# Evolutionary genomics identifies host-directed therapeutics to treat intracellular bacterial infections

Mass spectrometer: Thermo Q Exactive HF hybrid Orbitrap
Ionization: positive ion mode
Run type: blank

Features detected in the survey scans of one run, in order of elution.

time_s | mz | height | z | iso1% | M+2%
63 | 73.065 | 2.8e5 | - | - | -
63 | 98.016 | 2.3e5 | - | - | -
63 | 108.517 | 1.5e6 | - | - | -
63 | 125.972 | 1.5e6 | - | - | -
63 | 64.016 | 1.4e6 | - | - | -
63 | 111.522 | 1.3e6 | - | - | -
63 | 147.977 | 1.2e6 | - | - | -
63 | 149.060 | 1.0e6 | - | - | -
63 | 133.960 | 1.0e6 | - | - | -
63 | 185.983 | 1.0e6 | - | - | -
63 | 233.915 | 9.0e5 | - | - | -
63 | 355.011 | 8.9e5 | - | - | -
63 | 235.913 | 8.2e5 | - | - | -
63 | 274.165 | 7.2e5 | - | - | -
63 | 512.415 | 6.5e5 | - | - | -
63 | 497.719 | 5.4e5 | - | - | -
63 | 70.065 | 4.5e5 | - | - | -
63 | 104.959 | 4.3e5 | - | - | -
63 | 71.971 | 3.9e5 | - | - | -
63 | 399.792 | 3.8e5 | - | - | -
63 | 253.180 | 3.2e5 | - | - | -
63 | 115.964 | 1.4e6 | - | - | -
63 | 303.904 | 1.4e6 | - | - | -
63 | 357.823 | 1.3e6 | - | - | -
63 | 230.211 | 1.2e6 | - | - | -
63 | 163.991 | 1.1e6 | - | - | -
63 | 460.269 | 1.0e6 | - | - | -
63 | 99.011 | 8.3e5 | - | - | -
63 | 462.727 | 8.0e5 | - | - | -
63 | 181.993 | 8.0e5 | - | - | -
63 | 271.152 | 7.8e5 | - | - | -
63 | 503.753 | 7.6e5 | 1 | 48 | -
63 | 623.683 | 7.5e5 | - | - | -
63 | 111.520 | 7.5e5 | - | - | -
63 | 90.008 | 6.9e5 | - | - | -
63 | 112.519 | 6.4e5 | - | - | -
63 | 466.723 | 6.1e5 | - | - | -
63 | 404.827 | 5.6e5 | - | - | -
63 | 423.790 | 5.2e5 | - | - | -
63 | 582.658 | 4.9e5 | - | - | -
63 | 146.972 | 4.8e5 | - | - | -
63 | 288.180 | 4.1e5 | - | - | -
63 | 338.803 | 4.0e5 | - | - | -
63 | 512.728 | 3.7e5 | - | - | -
63 | 336.908 | 3.1e5 | - | - | -
63 | 260.186 | 2.7e5 | - | - | -
64 | 182.993 | 1.4e6 | - | - | -
64 | 273.253 | 1.4e6 | - | - | -
64 | 409.820 | 1.3e6 | - | - | -
64 | 211.169 | 1.3e6 | - | - | -
64 | 255.232 | 1.2e6 | - | - | -
64 | 115.075 | 9.0e5 | - | - | -
64 | 207.159 | 8.9e5 | - | - | -
64 | 116.082 | 8.1e5 | - | - | -
64 | 377.829 | 7.2e5 | - | - | -
64 | 309.895 | 7.0e5 | - | - | -
64 | 250.178 | 6.9e5 | - | - | -
64 | 97.065 | 6.7e5 | - | - | -
64 | 127.968 | 6.6e5 | - | - | -
64 | 361.819 | 6.5e5 | - | - | -
64 | 187.133 | 6.3e5 | - | - | -
64 | 495.720 | 6.3e5 | - | - | -
64 | 197.001 | 5.8e5 | - | - | -
64 | 182.972 | 5.4e5 | - | - | -
64 | 219.122 | 5.4e5 | - | - | -
64 | 293.883 | 5.0e5 | - | - | -
64 | 437.814 | 4.9e5 | - | - | -
64 | 538.722 | 4.7e5 | - | - | -
64 | 509.745 | 4.6e5 | - | - | -
64 | 272.149 | 4.6e5 | - | - | -
64 | 126.967 | 4.4e5 | - | - | -
64 | 411.819 | 4.3e5 | - | - | -
64 | 553.755 | 4.0e5 | - | - | -
64 | 71.972 | 3.7e5 | - | - | -
64 | 109.524 | 3.7e5 | - | - | -
64 | 88.051 | 3.6e5 | - | - | -
64 | 89.940 | 3.2e5 | - | - | -
64 | 197.048 | 3.1e5 | - | - | -
64 | 247.227 | 3.1e5 | - | - | -
64 | 363.800 | 2.7e5 | - | - | -
64 | 113.060 | 1.2e6 | - | - | -
64 | 236.149 | 1.2e6 | - | - | -
64 | 205.017 | 9.7e5 | - | - | -
64 | 193.159 | 9.6e5 | - | - | -
64 | 175.148 | 5.9e5 | - | - | -
64 | 224.185 | 5.4e5 | - | - | -
64 | 147.952 | 4.8e5 | - | - | -
64 | 272.185 | 4.2e5 | - | - | -
64 | 91.054 | 4.2e5 | - | - | -
64 | 192.121 | 3.8e5 | - | - | -
64 | 234.134 | 3.4e5 | - | - | -
64 | 255.159 | 3.3e5 | - | - | -
64 | 198.046 | 2.9e5 | - | - | -
64 | 442.337 | 9.0e5 | - | - | -
64 | 403.828 | 5.5e5 | - | - | -
64 | 514.725 | 2.5e5 | - | - | -
65 | 95.086 | 8.7e5 | - | - | -
65 | 244.227 | 6.9e5 | - | - | -
65 | 149.117 | 6.2e5 | - | - | -
65 | 435.819 | 5.4e5 | - | - | -
